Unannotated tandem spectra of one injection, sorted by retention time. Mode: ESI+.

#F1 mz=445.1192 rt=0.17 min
<data>
  <ion mz="139.0129" I="5"/>
  <ion mz="143.0194" I="5"/>
  <ion mz="143.0332" I="10"/>
  <ion mz="156.9826" I="6"/>
  <ion mz="173.0706" I="5"/>
  <ion mz="185.8161" I="5"/>
  <ion mz="191.8152" I="6"/>
  <ion mz="262.8069" I="9"/>
  <ion mz="263.0086" I="5"/>
  <ion mz="283.2989" I="7"/>
  <ion mz="307.6831" I="9"/>
  <ion mz="312.6800" I="6"/>
  <ion mz="314.6626" I="8"/>
  <ion mz="314.6958" I="8"/>
  <ion mz="318.1226" I="6"/>
  <ion mz="341.0161" I="15"/>
  <ion mz="341.7328" I="7"/>
  <ion mz="343.2534" I="9"/>
  <ion mz="348.9339" I="7"/>
  <ion mz="359.0331" I="6"/>
  <ion mz="420.9600" I="5"/>
  <ion mz="429.0879" I="100"/>
</data>

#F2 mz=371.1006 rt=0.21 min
<data>
  <ion mz="143.0309" I="11"/>
  <ion mz="156.9771" I="9"/>
  <ion mz="170.9780" I="7"/>
  <ion mz="190.2263" I="10"/>
  <ion mz="199.8537" I="10"/>
  <ion mz="235.8820" I="5"/>
  <ion mz="262.8017" I="14"/>
  <ion mz="279.2108" I="5"/>
  <ion mz="307.6718" I="10"/>
  <ion mz="314.7994" I="7"/>
  <ion mz="331.3318" I="5"/>
  <ion mz="341.6963" I="6"/>
  <ion mz="343.2458" I="12"/>
  <ion mz="348.9323" I="7"/>
  <ion mz="355.0687" I="100"/>
</data>

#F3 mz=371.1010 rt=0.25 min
<data>
  <ion mz="94.9618" I="6"/>
  <ion mz="135.0025" I="4"/>
  <ion mz="143.0317" I="10"/>
  <ion mz="168.1843" I="5"/>
  <ion mz="170.9746" I="7"/>
  <ion mz="188.9506" I="5"/>
  <ion mz="199.8558" I="7"/>
  <ion mz="262.7056" I="5"/>
  <ion mz="262.7925" I="9"/>
  <ion mz="307.6754" I="7"/>
  <ion mz="314.7729" I="4"/>
  <ion mz="314.8584" I="7"/>
  <ion mz="343.2392" I="9"/>
  <ion mz="348.9278" I="7"/>
  <ion mz="355.0687" I="100"/>
</data>

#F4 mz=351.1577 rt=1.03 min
<data>
  <ion mz="143.0227" I="4"/>
  <ion mz="153.9993" I="3"/>
  <ion mz="154.0493" I="8"/>
  <ion mz="158.9118" I="20"/>
  <ion mz="171.0653" I="4"/>
  <ion mz="186.0215" I="22"/>
  <ion mz="188.0379" I="4"/>
  <ion mz="190.2090" I="6"/>
  <ion mz="199.8473" I="3"/>
  <ion mz="215.0174" I="3"/>
  <ion mz="230.9898" I="8"/>
  <ion mz="252.9717" I="46"/>
  <ion mz="261.0360" I="8"/>
  <ion mz="262.8045" I="4"/>
  <ion mz="264.1221" I="3"/>
  <ion mz="291.0133" I="14"/>
  <ion mz="307.0411" I="100"/>
  <ion mz="307.1380" I="6"/>
  <ion mz="314.6883" I="3"/>
  <ion mz="333.0299" I="3"/>
  <ion mz="343.2570" I="6"/>
  <ion mz="348.9238" I="4"/>
</data>

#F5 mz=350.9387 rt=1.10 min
<data>
  <ion mz="143.0333" I="5"/>
  <ion mz="158.0306" I="2"/>
  <ion mz="158.9121" I="53"/>
  <ion mz="173.0668" I="2"/>
  <ion mz="199.8497" I="4"/>
  <ion mz="215.0166" I="4"/>
  <ion mz="230.9900" I="28"/>
  <ion mz="252.9715" I="100"/>
  <ion mz="258.1483" I="3"/>
  <ion mz="262.8068" I="5"/>
  <ion mz="280.1138" I="2"/>
  <ion mz="291.0133" I="7"/>
  <ion mz="307.0417" I="8"/>
  <ion mz="307.6790" I="5"/>
  <ion mz="314.6944" I="5"/>
  <ion mz="314.8143" I="2"/>
  <ion mz="333.0058" I="3"/>
  <ion mz="341.6916" I="4"/>
  <ion mz="343.2542" I="5"/>
  <ion mz="348.9328" I="4"/>
</data>

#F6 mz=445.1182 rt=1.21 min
<data>
  <ion mz="126.9226" I="6"/>
  <ion mz="143.0299" I="15"/>
  <ion mz="170.9766" I="8"/>
  <ion mz="190.2058" I="9"/>
  <ion mz="190.2317" I="11"/>
  <ion mz="198.8818" I="6"/>
  <ion mz="199.7977" I="7"/>
  <ion mz="199.8442" I="12"/>
  <ion mz="214.9020" I="6"/>
  <ion mz="239.0431" I="6"/>
  <ion mz="262.8102" I="15"/>
  <ion mz="307.6726" I="11"/>
  <ion mz="314.6706" I="7"/>
  <ion mz="314.7463" I="9"/>
  <ion mz="314.9684" I="6"/>
  <ion mz="325.0174" I="6"/>
  <ion mz="341.6501" I="12"/>
  <ion mz="343.2614" I="15"/>
  <ion mz="348.9287" I="10"/>
  <ion mz="353.1983" I="10"/>
  <ion mz="383.7755" I="7"/>
  <ion mz="429.0877" I="100"/>
</data>

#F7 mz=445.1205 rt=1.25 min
<data>
  <ion mz="143.0248" I="15"/>
  <ion mz="148.9487" I="7"/>
  <ion mz="155.8826" I="6"/>
  <ion mz="156.9703" I="10"/>
  <ion mz="168.2026" I="7"/>
  <ion mz="171.8036" I="7"/>
  <ion mz="190.2396" I="9"/>
  <ion mz="199.8478" I="13"/>
  <ion mz="262.8152" I="16"/>
  <ion mz="280.2595" I="6"/>
  <ion mz="283.2971" I="7"/>
  <ion mz="312.8962" I="6"/>
  <ion mz="314.6935" I="8"/>
  <ion mz="314.7312" I="6"/>
  <ion mz="341.0140" I="8"/>
  <ion mz="341.6877" I="8"/>
  <ion mz="341.8040" I="6"/>
  <ion mz="343.2690" I="19"/>
  <ion mz="359.0254" I="8"/>
  <ion mz="383.1295" I="6"/>
  <ion mz="394.9517" I="6"/>
  <ion mz="429.0875" I="100"/>
</data>

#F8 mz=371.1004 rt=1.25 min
<data>
  <ion mz="131.1011" I="5"/>
  <ion mz="143.0322" I="13"/>
  <ion mz="143.8736" I="6"/>
  <ion mz="156.9775" I="9"/>
  <ion mz="173.0599" I="5"/>
  <ion mz="176.8970" I="5"/>
  <ion mz="199.8487" I="11"/>
  <ion mz="199.8716" I="6"/>
  <ion mz="259.1555" I="6"/>
  <ion mz="262.8081" I="12"/>
  <ion mz="307.6767" I="10"/>
  <ion mz="314.6867" I="10"/>
  <ion mz="314.8094" I="7"/>
  <ion mz="341.6837" I="9"/>
  <ion mz="343.2626" I="13"/>
  <ion mz="348.9205" I="9"/>
  <ion mz="355.0691" I="100"/>
</data>

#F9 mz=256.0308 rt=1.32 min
<data>
  <ion mz="88.0211" I="7"/>
  <ion mz="102.9667" I="10"/>
  <ion mz="126.0547" I="3"/>
  <ion mz="130.0857" I="2"/>
  <ion mz="134.0266" I="50"/>
  <ion mz="142.0864" I="1"/>
  <ion mz="143.0290" I="1"/>
  <ion mz="148.9722" I="15"/>
  <ion mz="166.9827" I="65"/>
  <ion mz="190.2426" I="1"/>
  <ion mz="196.0713" I="100"/>
  <ion mz="210.0249" I="13"/>
  <ion mz="210.0869" I="52"/>
  <ion mz="210.1123" I="3"/>
  <ion mz="210.1592" I="6"/>
  <ion mz="226.0701" I="2"/>
  <ion mz="238.0784" I="2"/>
  <ion mz="238.1049" I="4"/>
  <ion mz="239.0042" I="4"/>
</data>

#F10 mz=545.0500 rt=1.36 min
<data>
  <ion mz="143.0169" I="6"/>
  <ion mz="143.0223" I="7"/>
  <ion mz="156.9680" I="4"/>
  <ion mz="190.1914" I="8"/>
  <ion mz="190.2163" I="8"/>
  <ion mz="199.8442" I="6"/>
  <ion mz="262.7978" I="11"/>
  <ion mz="282.7949" I="4"/>
  <ion mz="284.0191" I="5"/>
  <ion mz="314.3766" I="4"/>
  <ion mz="341.4217" I="7"/>
  <ion mz="343.2469" I="10"/>
  <ion mz="348.9235" I="8"/>
  <ion mz="434.5006" I="5"/>
  <ion mz="465.0931" I="100"/>
  <ion mz="467.1953" I="25"/>
  <ion mz="467.3297" I="4"/>
  <ion mz="474.9225" I="9"/>
  <ion mz="526.8412" I="5"/>
</data>

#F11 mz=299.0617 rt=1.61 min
<data>
  <ion mz="70.9209" I="9"/>
  <ion mz="76.9194" I="6"/>
  <ion mz="85.0316" I="5"/>
  <ion mz="91.1254" I="7"/>
  <ion mz="106.8631" I="5"/>
  <ion mz="125.0272" I="6"/>
  <ion mz="143.0324" I="11"/>
  <ion mz="162.0215" I="100"/>
  <ion mz="166.0718" I="8"/>
  <ion mz="168.1972" I="5"/>
  <ion mz="190.1495" I="13"/>
  <ion mz="190.1660" I="15"/>
  <ion mz="190.2043" I="8"/>
  <ion mz="190.2263" I="12"/>
  <ion mz="190.2384" I="12"/>
  <ion mz="199.8442" I="6"/>
  <ion mz="262.8106" I="12"/>
  <ion mz="277.1848" I="5"/>
</data>

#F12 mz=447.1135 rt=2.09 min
<data>
  <ion mz="143.0291" I="11"/>
  <ion mz="154.2025" I="4"/>
  <ion mz="156.9757" I="5"/>
  <ion mz="165.0545" I="9"/>
  <ion mz="170.9759" I="5"/>
  <ion mz="190.1484" I="6"/>
  <ion mz="190.1702" I="8"/>
  <ion mz="190.1959" I="4"/>
  <ion mz="190.2315" I="10"/>
  <ion mz="190.2436" I="8"/>
  <ion mz="191.0069" I="5"/>
  <ion mz="209.2639" I="4"/>
  <ion mz="241.0164" I="5"/>
  <ion mz="253.0703" I="15"/>
  <ion mz="262.8087" I="10"/>
  <ion mz="271.0805" I="100"/>
  <ion mz="307.6720" I="6"/>
  <ion mz="308.9919" I="4"/>
  <ion mz="314.6706" I="6"/>
  <ion mz="341.4138" I="5"/>
  <ion mz="343.2578" I="6"/>
  <ion mz="431.0866" I="22"/>
</data>

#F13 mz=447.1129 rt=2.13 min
<data>
  <ion mz="143.0321" I="14"/>
  <ion mz="156.9784" I="9"/>
  <ion mz="162.8471" I="6"/>
  <ion mz="190.1494" I="11"/>
  <ion mz="190.1745" I="7"/>
  <ion mz="190.1966" I="15"/>
  <ion mz="190.2223" I="16"/>
  <ion mz="191.7798" I="6"/>
  <ion mz="199.8477" I="12"/>
  <ion mz="204.9244" I="5"/>
  <ion mz="236.2540" I="5"/>
  <ion mz="253.0688" I="12"/>
  <ion mz="262.8000" I="11"/>
  <ion mz="271.0802" I="100"/>
  <ion mz="307.6784" I="14"/>
  <ion mz="314.3683" I="6"/>
  <ion mz="321.6638" I="6"/>
  <ion mz="341.4179" I="9"/>
  <ion mz="343.2467" I="15"/>
  <ion mz="348.9176" I="9"/>
  <ion mz="383.8210" I="6"/>
  <ion mz="431.0864" I="23"/>
</data>

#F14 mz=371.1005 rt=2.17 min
<data>
  <ion mz="143.0334" I="10"/>
  <ion mz="170.9728" I="5"/>
  <ion mz="190.1579" I="5"/>
  <ion mz="190.1806" I="10"/>
  <ion mz="190.1936" I="11"/>
  <ion mz="190.2296" I="11"/>
  <ion mz="190.7937" I="5"/>
  <ion mz="199.8482" I="7"/>
  <ion mz="235.1652" I="5"/>
  <ion mz="262.8050" I="15"/>
  <ion mz="263.9000" I="5"/>
  <ion mz="307.6770" I="9"/>
  <ion mz="314.6832" I="6"/>
  <ion mz="314.9321" I="5"/>
  <ion mz="341.6624" I="6"/>
  <ion mz="341.6854" I="6"/>
  <ion mz="343.2526" I="14"/>
  <ion mz="353.1947" I="7"/>
  <ion mz="355.0687" I="100"/>
</data>

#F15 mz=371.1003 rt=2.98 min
<data>
  <ion mz="91.1030" I="5"/>
  <ion mz="91.1228" I="8"/>
  <ion mz="91.1280" I="10"/>
  <ion mz="93.0982" I="4"/>
  <ion mz="107.0161" I="4"/>
  <ion mz="107.1446" I="4"/>
  <ion mz="143.0210" I="7"/>
  <ion mz="155.8109" I="4"/>
  <ion mz="173.0554" I="12"/>
  <ion mz="190.1565" I="11"/>
  <ion mz="190.2248" I="4"/>
  <ion mz="199.8483" I="5"/>
  <ion mz="201.9855" I="4"/>
  <ion mz="227.2889" I="4"/>
  <ion mz="262.8199" I="7"/>
  <ion mz="279.7279" I="4"/>
  <ion mz="300.3346" I="4"/>
  <ion mz="336.8639" I="4"/>
  <ion mz="343.2620" I="9"/>
  <ion mz="348.9064" I="5"/>
  <ion mz="353.1722" I="18"/>
  <ion mz="355.0692" I="100"/>
</data>

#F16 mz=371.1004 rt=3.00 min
<data>
  <ion mz="91.1025" I="7"/>
  <ion mz="91.1084" I="6"/>
  <ion mz="91.1204" I="6"/>
  <ion mz="91.1226" I="6"/>
  <ion mz="170.9657" I="4"/>
  <ion mz="173.0810" I="5"/>
  <ion mz="187.2240" I="5"/>
  <ion mz="190.0985" I="8"/>
  <ion mz="190.1177" I="8"/>
  <ion mz="190.1546" I="7"/>
  <ion mz="190.1711" I="5"/>
  <ion mz="190.1911" I="8"/>
  <ion mz="190.2191" I="6"/>
  <ion mz="190.2338" I="8"/>
  <ion mz="199.8492" I="7"/>
  <ion mz="262.8198" I="7"/>
  <ion mz="314.2692" I="5"/>
  <ion mz="341.6649" I="5"/>
  <ion mz="343.2744" I="8"/>
  <ion mz="353.1809" I="5"/>
  <ion mz="353.2327" I="5"/>
  <ion mz="355.0689" I="100"/>
</data>

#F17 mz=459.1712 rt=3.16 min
<data>
  <ion mz="143.0300" I="12"/>
  <ion mz="156.9766" I="6"/>
  <ion mz="190.1623" I="6"/>
  <ion mz="190.1781" I="11"/>
  <ion mz="190.1986" I="9"/>
  <ion mz="190.2364" I="16"/>
  <ion mz="194.0268" I="7"/>
  <ion mz="197.0917" I="42"/>
  <ion mz="199.8488" I="9"/>
  <ion mz="245.0778" I="6"/>
  <ion mz="255.0934" I="5"/>
  <ion mz="262.8104" I="11"/>
  <ion mz="283.0744" I="10"/>
  <ion mz="307.6740" I="12"/>
  <ion mz="314.3585" I="6"/>
  <ion mz="326.1338" I="100"/>
  <ion mz="341.4132" I="8"/>
  <ion mz="343.2621" I="13"/>
  <ion mz="348.9220" I="9"/>
  <ion mz="353.2009" I="5"/>
  <ion mz="432.3888" I="5"/>
  <ion mz="441.1588" I="21"/>
</data>

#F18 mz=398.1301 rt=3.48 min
<data>
  <ion mz="126.9981" I="5"/>
  <ion mz="135.1472" I="4"/>
  <ion mz="143.0286" I="12"/>
  <ion mz="156.9751" I="9"/>
  <ion mz="190.1881" I="10"/>
  <ion mz="190.2308" I="12"/>
  <ion mz="199.8500" I="9"/>
  <ion mz="227.9894" I="4"/>
  <ion mz="262.8215" I="12"/>
  <ion mz="266.0878" I="100"/>
  <ion mz="279.7556" I="5"/>
  <ion mz="280.0522" I="5"/>
  <ion mz="283.2954" I="6"/>
  <ion mz="307.6698" I="10"/>
  <ion mz="309.3729" I="5"/>
  <ion mz="314.3844" I="6"/>
  <ion mz="341.6663" I="6"/>
  <ion mz="343.2773" I="12"/>
  <ion mz="348.9202" I="8"/>
  <ion mz="366.1512" I="5"/>
</data>

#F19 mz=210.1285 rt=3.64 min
<data>
  <ion mz="191.0890" I="26"/>
  <ion mz="192.0952" I="100"/>
  <ion mz="193.1014" I="47"/>
</data>

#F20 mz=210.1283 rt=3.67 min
<data>
  <ion mz="191.0890" I="27"/>
  <ion mz="192.0952" I="100"/>
  <ion mz="193.1015" I="49"/>
</data>

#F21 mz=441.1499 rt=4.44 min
<data>
  <ion mz="115.0832" I="3"/>
  <ion mz="143.0318" I="4"/>
  <ion mz="156.9792" I="3"/>
  <ion mz="161.1337" I="2"/>
  <ion mz="190.1715" I="4"/>
  <ion mz="190.1937" I="5"/>
  <ion mz="190.2161" I="6"/>
  <ion mz="190.2445" I="5"/>
  <ion mz="199.8504" I="3"/>
  <ion mz="241.0037" I="3"/>
  <ion mz="262.8024" I="5"/>
  <ion mz="265.1194" I="3"/>
  <ion mz="269.1430" I="2"/>
  <ion mz="307.6809" I="4"/>
  <ion mz="314.3858" I="2"/>
  <ion mz="314.7000" I="2"/>
  <ion mz="341.6574" I="3"/>
  <ion mz="341.7675" I="2"/>
  <ion mz="343.2516" I="5"/>
  <ion mz="383.8227" I="3"/>
  <ion mz="406.1126" I="7"/>
  <ion mz="423.1385" I="100"/>
</data>

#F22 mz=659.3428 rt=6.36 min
<data>
  <ion mz="190.2413" I="3"/>
  <ion mz="260.7863" I="2"/>
  <ion mz="262.7981" I="5"/>
  <ion mz="263.1399" I="3"/>
  <ion mz="300.1394" I="4"/>
  <ion mz="301.2505" I="2"/>
  <ion mz="307.6772" I="4"/>
  <ion mz="314.7417" I="3"/>
  <ion mz="343.2442" I="4"/>
  <ion mz="383.8045" I="2"/>
  <ion mz="397.2059" I="4"/>
  <ion mz="425.1927" I="2"/>
  <ion mz="431.2316" I="100"/>
  <ion mz="467.1941" I="11"/>
  <ion mz="474.9156" I="3"/>
  <ion mz="483.2129" I="3"/>
  <ion mz="510.2325" I="3"/>
  <ion mz="528.2475" I="36"/>
  <ion mz="572.1264" I="10"/>
  <ion mz="606.4673" I="2"/>
  <ion mz="616.8992" I="2"/>
  <ion mz="641.3282" I="4"/>
</data>

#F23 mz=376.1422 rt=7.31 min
<data>
  <ion mz="143.0376" I="13"/>
  <ion mz="168.2041" I="11"/>
  <ion mz="190.2283" I="11"/>
  <ion mz="190.2446" I="17"/>
  <ion mz="191.7731" I="20"/>
  <ion mz="199.8465" I="12"/>
  <ion mz="229.1924" I="9"/>
  <ion mz="261.1499" I="9"/>
  <ion mz="262.8214" I="16"/>
  <ion mz="307.6811" I="12"/>
  <ion mz="341.1075" I="17"/>
  <ion mz="341.6807" I="11"/>
  <ion mz="343.2729" I="19"/>
  <ion mz="348.9231" I="11"/>
  <ion mz="353.2137" I="11"/>
  <ion mz="359.1150" I="100"/>
</data>

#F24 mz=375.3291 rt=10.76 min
<data>
  <ion mz="139.0092" I="5"/>
  <ion mz="143.0298" I="9"/>
  <ion mz="156.0465" I="5"/>
  <ion mz="156.9770" I="5"/>
  <ion mz="168.1983" I="4"/>
  <ion mz="183.8676" I="4"/>
  <ion mz="199.8547" I="7"/>
  <ion mz="211.2048" I="24"/>
  <ion mz="218.1884" I="4"/>
  <ion mz="262.8125" I="10"/>
  <ion mz="307.6749" I="8"/>
  <ion mz="313.2369" I="100"/>
  <ion mz="314.7473" I="6"/>
  <ion mz="314.8640" I="6"/>
  <ion mz="315.2091" I="4"/>
  <ion mz="316.8533" I="4"/>
  <ion mz="337.0761" I="4"/>
  <ion mz="341.6703" I="37"/>
  <ion mz="341.7816" I="5"/>
  <ion mz="343.2653" I="10"/>
  <ion mz="348.9214" I="6"/>
</data>

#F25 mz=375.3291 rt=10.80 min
<data>
  <ion mz="130.9259" I="4"/>
  <ion mz="134.8575" I="4"/>
  <ion mz="143.0325" I="12"/>
  <ion mz="156.9789" I="6"/>
  <ion mz="170.8973" I="5"/>
  <ion mz="173.0715" I="5"/>
  <ion mz="190.7916" I="5"/>
  <ion mz="199.8510" I="9"/>
  <ion mz="203.9381" I="5"/>
  <ion mz="211.2055" I="21"/>
  <ion mz="229.8468" I="4"/>
  <ion mz="262.8032" I="12"/>
  <ion mz="268.8633" I="4"/>
  <ion mz="307.6812" I="8"/>
  <ion mz="313.2368" I="100"/>
  <ion mz="314.7220" I="4"/>
  <ion mz="314.8211" I="6"/>
  <ion mz="341.6941" I="7"/>
  <ion mz="341.7529" I="8"/>
  <ion mz="343.2541" I="12"/>
  <ion mz="348.9268" I="6"/>
  <ion mz="353.2027" I="8"/>
</data>

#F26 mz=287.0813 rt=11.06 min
<data>
  <ion mz="70.9212" I="10"/>
  <ion mz="71.9832" I="4"/>
  <ion mz="76.9257" I="8"/>
  <ion mz="81.9737" I="5"/>
  <ion mz="82.9508" I="5"/>
  <ion mz="85.0668" I="5"/>
  <ion mz="143.0444" I="12"/>
  <ion mz="156.9910" I="8"/>
  <ion mz="171.0172" I="4"/>
  <ion mz="177.0672" I="100"/>
  <ion mz="191.7822" I="14"/>
  <ion mz="199.8528" I="8"/>
  <ion mz="223.9188" I="5"/>
  <ion mz="262.7991" I="9"/>
</data>

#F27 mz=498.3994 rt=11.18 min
<data>
  <ion mz="143.0393" I="6"/>
  <ion mz="156.9859" I="4"/>
  <ion mz="173.0808" I="2"/>
  <ion mz="191.7764" I="7"/>
  <ion mz="196.0304" I="2"/>
  <ion mz="199.8018" I="3"/>
  <ion mz="199.8532" I="4"/>
  <ion mz="262.8122" I="5"/>
  <ion mz="287.2585" I="3"/>
  <ion mz="307.6936" I="3"/>
  <ion mz="314.6919" I="4"/>
  <ion mz="315.0459" I="2"/>
  <ion mz="319.2966" I="2"/>
  <ion mz="327.2019" I="4"/>
  <ion mz="341.7012" I="3"/>
  <ion mz="341.7436" I="4"/>
  <ion mz="343.2635" I="5"/>
  <ion mz="348.8978" I="3"/>
  <ion mz="463.3705" I="2"/>
  <ion mz="467.2184" I="12"/>
  <ion mz="474.8917" I="4"/>
  <ion mz="481.3726" I="100"/>
</data>

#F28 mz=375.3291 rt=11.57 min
<data>
  <ion mz="143.0258" I="11"/>
  <ion mz="156.9776" I="9"/>
  <ion mz="170.9721" I="7"/>
  <ion mz="190.1547" I="9"/>
  <ion mz="190.1801" I="10"/>
  <ion mz="190.1968" I="13"/>
  <ion mz="190.2285" I="14"/>
  <ion mz="199.8526" I="10"/>
  <ion mz="211.2071" I="19"/>
  <ion mz="262.8148" I="14"/>
  <ion mz="307.6712" I="10"/>
  <ion mz="313.2364" I="100"/>
  <ion mz="314.3441" I="9"/>
  <ion mz="343.2686" I="16"/>
</data>

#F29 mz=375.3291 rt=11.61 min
<data>
  <ion mz="143.0266" I="19"/>
  <ion mz="156.9723" I="8"/>
  <ion mz="168.1974" I="7"/>
  <ion mz="170.9741" I="9"/>
  <ion mz="190.1998" I="6"/>
  <ion mz="190.2191" I="9"/>
  <ion mz="190.2389" I="11"/>
  <ion mz="190.9532" I="13"/>
  <ion mz="190.9814" I="27"/>
  <ion mz="190.9954" I="27"/>
  <ion mz="191.0068" I="24"/>
  <ion mz="191.0352" I="8"/>
  <ion mz="199.8049" I="7"/>
  <ion mz="199.8544" I="10"/>
  <ion mz="211.2056" I="26"/>
  <ion mz="262.8081" I="14"/>
  <ion mz="307.6644" I="8"/>
  <ion mz="313.2365" I="100"/>
  <ion mz="314.7209" I="9"/>
  <ion mz="323.6816" I="6"/>
  <ion mz="343.2608" I="12"/>
  <ion mz="348.9255" I="9"/>
</data>

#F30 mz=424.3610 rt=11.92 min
<data>
  <ion mz="143.0262" I="16"/>
  <ion mz="156.9727" I="10"/>
  <ion mz="190.2354" I="14"/>
  <ion mz="199.8535" I="11"/>
  <ion mz="239.9034" I="6"/>
  <ion mz="262.8102" I="17"/>
  <ion mz="283.2909" I="8"/>
  <ion mz="307.6635" I="11"/>
  <ion mz="314.8007" I="10"/>
  <ion mz="341.8395" I="7"/>
  <ion mz="343.2657" I="11"/>
  <ion mz="348.9352" I="8"/>
  <ion mz="407.3362" I="100"/>
  <ion mz="418.4894" I="7"/>
</data>

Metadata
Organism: Homo sapiens
Mass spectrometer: LTQ Orbitrap
Sample: time: 24 h; material: urine; method: positive ionization, DDA, LTQ Orbitrap; treatment: blueberry (Vaccinium corymbosum) supplement
Data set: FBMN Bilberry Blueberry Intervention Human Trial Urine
